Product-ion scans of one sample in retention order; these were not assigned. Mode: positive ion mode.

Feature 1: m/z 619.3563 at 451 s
167.0711[115]
301.2157[272]
303.0351[142]
313.2000[88]
417.2576[88]
434.5233[94]
617.3531[100]
617.4233[335]
617.4725[124]
619.3644[1000]

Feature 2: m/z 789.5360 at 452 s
245.8476[81]
264.1544[90]
310.2850[95]
311.2706[79]
362.9576[81]
477.3417[98]
710.7110[83]
750.9358[79]
785.5034[129]
789.5399[1000]

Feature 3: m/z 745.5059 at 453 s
117.0923[54]
305.8708[57]
309.2876[70]
463.2641[60]
675.0521[60]
682.3661[71]
707.9011[64]
725.8352[60]
741.9681[70]
745.5131[1000]

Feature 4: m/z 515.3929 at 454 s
143.1056[41]
191.1066[37]
240.9614[27]
287.1964[35]
336.9891[27]
339.2916[29]
473.3091[28]
505.6563[34]
513.3506[126]
515.3913[1000]

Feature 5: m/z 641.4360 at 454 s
117.0896[131]
255.2518[56]
313.1982[64]
325.1964[75]
337.1051[182]
494.3711[63]
633.5374[47]
638.9860[50]
639.6052[59]
641.4336[1000]

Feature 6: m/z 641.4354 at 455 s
273.1900[37]
337.1055[57]
479.2880[29]
611.9224[31]
638.8706[39]
638.9168[36]
639.4199[58]
639.4681[82]
639.5844[30]
641.4380[1000]

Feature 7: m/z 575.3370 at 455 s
89.0595[80]
124.9967[96]
254.9002[78]
337.0992[118]
437.1982[91]
437.2237[143]
509.3389[100]
542.2808[100]
573.4171[78]
575.3354[1000]

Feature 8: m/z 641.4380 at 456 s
226.9420[28]
244.1665[22]
302.2092[18]
325.1957[28]
489.3398[32]
637.8932[18]
638.8763[18]
639.3901[18]
639.4304[35]
641.4376[1000]

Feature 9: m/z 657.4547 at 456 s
89.0609[47]
324.2421[50]
337.1059[50]
338.1030[49]
347.6740[47]
620.8823[64]
654.4777[59]
655.4443[53]
655.4850[74]
657.4615[1000]

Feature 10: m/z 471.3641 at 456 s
146.1106[47]
179.1003[40]
187.0421[37]
262.1083[55]
323.2487[48]
328.1962[40]
347.0234[47]
419.2150[47]
469.3350[55]
471.3631[1000]

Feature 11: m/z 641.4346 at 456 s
117.0904[46]
175.1349[34]
186.1222[37]
215.1454[21]
325.1991[22]
503.3197[18]
630.9361[25]
638.9648[53]
639.4552[34]
641.4385[1000]

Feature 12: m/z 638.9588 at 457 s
117.0868[423]
157.1239[351]
158.9704[459]
175.1336[694]
254.9020[378]
325.1979[631]
365.1392[613]
447.2896[459]
635.4836[406]
638.9567[1000]

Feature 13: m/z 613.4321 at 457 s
185.1160[38]
210.2375[54]
316.8703[41]
317.1710[54]
346.8981[39]
466.3164[52]
609.8875[41]
611.3569[45]
611.9239[41]
613.4283[1000]

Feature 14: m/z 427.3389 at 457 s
158.9608[89]
161.1310[68]
175.1163[68]
175.1443[135]
177.1653[89]
226.9543[91]
346.6579[70]
392.3429[86]
407.3361[89]
427.3379[1000]

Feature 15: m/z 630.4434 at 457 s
117.0907[1000]
175.1310[491]
215.1465[537]
226.9538[321]
244.1683[252]
273.1866[330]
597.3560[583]
597.8596[317]
598.3530[266]
619.3836[330]

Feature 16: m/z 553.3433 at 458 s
87.0456[230]
155.0739[69]
164.9313[60]
283.2591[58]
421.2370[62]
550.6274[153]
551.3265[120]
551.3792[72]
551.6277[174]
553.3380[1000]

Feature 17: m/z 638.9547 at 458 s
117.0902[1000]
186.1218[540]
226.9579[560]
244.1669[540]
325.1923[400]
337.1066[580]
371.2340[400]
635.3315[440]
636.4468[440]
638.9544[760]

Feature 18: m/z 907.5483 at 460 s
139.1090[25]
226.9464[50]
265.1588[25]
322.8841[26]
403.2402[30]
489.3486[34]
770.8605[33]
903.6160[49]
904.6518[26]
907.5499[1000]

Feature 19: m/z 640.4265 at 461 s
184.8891[303]
215.1460[435]
226.9547[345]
244.1320[290]
326.1973[310]
337.0948[283]
553.3198[234]
637.4032[386]
638.4354[338]
640.4338[1000]

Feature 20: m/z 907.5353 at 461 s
87.0449[750]
201.1522[675]
226.9502[925]
327.2334[700]
349.2552[1000]
438.1955[650]
532.3801[775]
755.8276[675]
767.2986[800]
905.5997[875]

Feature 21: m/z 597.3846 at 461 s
133.0858[805]
149.1351[430]
189.2376[444]
200.9525[583]
282.8477[486]
322.8865[430]
504.8838[472]
513.3416[625]
549.2655[514]
595.4211[1000]

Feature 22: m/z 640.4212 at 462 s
89.0581[338]
123.1147[228]
331.2071[324]
365.1229[228]
446.0229[255]
526.8566[290]
575.8376[427]
637.3990[269]
638.3743[262]
640.4164[1000]

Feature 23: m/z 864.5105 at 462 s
226.9486[1000]
445.3117[762]
503.2314[881]
522.3812[810]
551.3320[738]
662.6183[762]
708.7382[738]
724.9399[738]
862.2456[881]
862.3065[881]

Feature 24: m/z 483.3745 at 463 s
85.0997[148]
123.0826[154]
124.1225[195]
125.0883[177]
151.0710[195]
158.9621[213]
183.2099[166]
254.9983[189]
413.9411[148]
481.3681[1000]

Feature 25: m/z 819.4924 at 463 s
133.1019[43]
216.9297[38]
226.9485[47]
332.9296[42]
447.2940[48]
548.8607[44]
560.4952[48]
816.5809[68]
817.5600[67]
819.4946[1000]

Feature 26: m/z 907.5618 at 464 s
155.0593[25]
226.9462[46]
357.2726[26]
445.3120[33]
547.2599[30]
812.9923[26]
904.6036[25]
905.0952[26]
905.6404[30]
907.5541[1000]

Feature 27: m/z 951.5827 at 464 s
133.0103[34]
186.9120[38]
243.0083[39]
321.2398[45]
357.2614[45]
401.2882[59]
445.3160[49]
533.3621[34]
785.4441[34]
951.5780[1000]

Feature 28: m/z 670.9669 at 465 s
186.1194[623]
468.9003[679]
537.4241[585]
575.4163[604]
580.8799[660]
597.3484[623]
615.7843[623]
667.3249[585]
668.5121[774]
669.3376[1000]

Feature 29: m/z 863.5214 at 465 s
227.0036[37]
401.2851[53]
445.3139[45]
551.3155[47]
793.5342[37]
841.9342[37]
853.8112[42]
860.5729[50]
861.5919[70]
863.5267[1000]

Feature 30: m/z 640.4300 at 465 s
186.9087[217]
259.1541[94]
272.1811[101]
273.1830[94]
499.1738[97]
636.9120[155]
637.8992[408]
638.3282[126]
638.4531[130]
640.4302[1000]

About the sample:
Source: Homo sapiens
Mass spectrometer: maXis
Study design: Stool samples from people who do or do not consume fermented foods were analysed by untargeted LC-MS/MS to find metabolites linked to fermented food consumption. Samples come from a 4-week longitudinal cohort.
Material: feces
Data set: Danone fermentation study
Keywords: fecal, fermentation, fermented foods
